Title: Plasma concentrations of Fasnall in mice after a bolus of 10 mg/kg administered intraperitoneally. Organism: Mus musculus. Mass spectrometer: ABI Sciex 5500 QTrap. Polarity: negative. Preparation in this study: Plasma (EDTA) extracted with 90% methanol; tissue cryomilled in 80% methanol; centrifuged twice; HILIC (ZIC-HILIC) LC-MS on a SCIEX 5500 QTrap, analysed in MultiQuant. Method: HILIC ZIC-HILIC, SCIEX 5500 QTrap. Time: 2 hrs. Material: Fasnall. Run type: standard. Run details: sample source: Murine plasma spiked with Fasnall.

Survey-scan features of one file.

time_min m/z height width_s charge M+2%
1.36 255.230 7.8e5 17 - -
1.36 253.217 1.9e5 19 - -
1.36 227.202 6.2e4 13 - -
1.46 269.249 7.0e4 13 - -
1.49 143.108 5.5e4 12 - -
2.49 227.202 3.1e3 18 - -
2.53 88.052 2.8e4 8 - -
2.66 73.030 7.6e4 10 - -
3.13 87.009 1.3e7 16 - -
3.13 71.014 2.7e5 12 - -
3.16 73.030 5.6e4 18 - -
3.37 62.033 3.3e6 75 - -
3.40 59.014 5.5e5 75 - -
3.70 44.998 1.1e6 121 - -
3.73 147.045 3.2e5 12 - -
4.64 78.960 4.0e3 6 - -
4.68 78.960 3.9e3 15 - -
4.75 78.960 1.2e3 6 - -
5.01 87.009 1.4e3 6 - -
5.08 408.011 2.3e2 14 - -
5.28 78.960 4.1e2 11 - -
5.39 78.960 7.6e2 16 - -
5.47 78.960 2.4e2 32 - -
5.74 99.009 9.1e2 12 - -
5.85 78.960 5.3e2 5 - -
6.01 272.900 8.7e2 11 - -
6.04 120.012 1.7e4 15 - -
6.07 73.033 1.2e4 13 - -
6.10 87.009 2.7e3 12 - -
6.29 102.056 2.2e5 11 - -
6.29 128.035 4.7e4 11 - -
6.32 408.011 3.6e2 17 - -
6.35 78.960 6.6e2 11 - -
6.39 79.957 3.7e6 11 - -
6.51 87.009 6.3e3 9 - -
6.54 88.040 4.3e4 11 - -
6.54 115.004 1.0e4 11 - -
6.73 73.033 2.0e6 10 - -
6.73 99.009 2.6e5 10 - -
7.16 120.012 2.6e4 14 - -
7.16 74.007 7.4e3 14 - -
7.29 71.014 6.2e5 12 - -
7.32 115.004 1.8e6 10 - -
7.39 71.014 3.0e5 12 - -
7.42 79.957 6.7e4 8 - -
7.46 120.012 1.6e4 8 - -
7.68 99.009 1.4e3 8 - -
8.50 71.014 8.6e3 20 - -
8.71 111.009 2.6e6 35 - -
8.96 173.009 4.9e5 16 - -
